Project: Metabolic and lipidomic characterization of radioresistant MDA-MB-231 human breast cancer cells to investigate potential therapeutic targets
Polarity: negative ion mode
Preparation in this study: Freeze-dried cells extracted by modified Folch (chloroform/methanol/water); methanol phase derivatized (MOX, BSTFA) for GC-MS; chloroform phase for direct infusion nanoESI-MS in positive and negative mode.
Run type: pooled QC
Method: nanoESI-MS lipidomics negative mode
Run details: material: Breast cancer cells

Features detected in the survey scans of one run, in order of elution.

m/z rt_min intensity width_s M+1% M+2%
550.1 1.16 4.7e3 3 - -
774.5 1.16 4.1e3 4 - -
773.5 1.16 3.9e3 3 - -
533.9 1.16 3.3e3 4 - -
833.0 1.16 3.3e3 6 - -
624.4 1.16 2.8e3 1 - -
553.1 1.16 2.8e3 9 - -
592.3 1.16 5.2e3 1 - -
508.7 1.16 4.8e3 4 - -
533.3 1.16 3.6e3 12 - -
1090.0 1.16 3.1e3 2 - -
837.6 1.16 2.8e3 6 - -
1057.5 1.16 2.8e3 3 - -
538.1 1.16 6.6e3 7 - -
538.7 1.16 5.6e3 5 - -
511.0 1.16 5.4e3 9 - -
810.1 1.16 4.5e3 11 53 -
888.7 1.16 3.7e3 4 - -
1041.4 1.16 3.1e3 4 104 -
642.0 1.16 3.1e3 5 - -
559.8 1.16 5.5e3 5 - -
534.2 1.16 4.3e3 2 - -
512.1 1.16 3.1e3 14 - -
832.0 1.17 3.0e3 5 - -
838.6 1.17 2.9e3 3 - -
595.2 1.17 6.9e3 2 - -
590.3 1.17 5.7e3 4 - -
863.6 1.17 5.4e3 6 64 -
600.1 1.17 4.3e3 5 - -
809.4 1.17 4.2e3 8 - -
861.6 1.17 3.7e3 3 - -
761.1 1.17 7.2e3 7 - -
785.0 1.17 5.1e3 2 - -
1037.3 1.17 2.9e3 11 - -
820.4 1.17 2.8e3 6 82 -
557.0 1.17 5.4e3 17 - -
836.9 1.17 3.5e3 2 - -
816.3 1.17 3.1e3 4 - -
592.2 1.17 7.0e3 12 - -
608.4 1.17 5.5e3 1 - -
1014.6 1.17 3.2e3 11 - -
773.6 1.17 3.0e3 4 - -
559.2 1.18 6.9e3 4 - -
576.0 1.18 4.3e3 5 - -
552.3 1.18 3.5e3 2 - -
864.6 1.18 3.3e3 5 - -
722.6 1.18 3.2e3 4 - -
568.2 1.18 7.1e3 4 - -
818.4 1.18 6.2e3 5 - -
718.8 1.18 4.5e3 2 - -
631.2 1.18 4.0e3 2 - -
776.7 1.18 3.6e3 3 - -
1065.5 1.18 3.4e3 3 - -
591.7 1.18 3.2e3 1 - -
1041.1 1.18 3.2e3 8 - -
612.1 1.18 7.0e3 4 - -
607.3 1.18 4.2e3 1 - -
632.3 1.18 4.1e3 12 - -
630.4 1.18 3.8e3 4 - -
641.1 1.18 2.9e3 6 - -
812.4 1.18 2.8e3 5 - -
885.8 1.18 7.2e3 1 - -
578.1 1.18 6.3e3 4 - -
783.9 1.18 5.2e3 6 - -
766.5 1.18 3.3e3 8 57 -
807.4 1.18 7.3e3 5 - -
832.2 1.18 3.7e3 7 - -
634.3 1.18 3.0e3 12 - -
790.4 1.19 6.3e3 7 - -
576.1 1.19 4.3e3 4 - -
626.2 1.19 3.8e3 10 - -
1038.5 1.19 3.3e3 3 88 -
623.0 1.19 3.1e3 2 - -
587.9 1.19 6.1e3 14 - -
806.5 1.19 5.0e3 8 - -
1066.1 1.19 4.6e3 14 - -
590.6 1.19 3.9e3 2 - -
548.1 1.19 3.0e3 6 - -
614.1 1.19 4.3e3 13 - -
1040.6 1.19 3.9e3 7 - -
836.6 1.19 3.7e3 3 - -
600.3 1.19 3.7e3 1 - -
642.3 1.19 3.1e3 4 - -
634.3 1.19 3.0e3 7 - -
549.2 1.19 2.9e3 6 - -
580.0 1.19 4.5e3 3 - -
834.2 1.19 4.4e3 18 - -
640.2 1.19 4.3e3 4 64 -
784.4 1.19 4.2e3 7 - -
888.6 1.19 4.0e3 7 - -
552.1 1.19 4.0e3 9 - -
746.6 1.19 3.1e3 11 - -
551.2 1.20 4.5e3 9 - -
885.0 1.20 4.0e3 1 - -
792.4 1.20 3.5e3 15 - -
1039.5 1.20 3.3e3 14 - -
804.4 1.20 2.9e3 6 - -
1053.5 1.20 2.8e3 1 - -
749.7 1.20 2.8e3 4 - -
612.7 1.20 5.6e3 6 - -
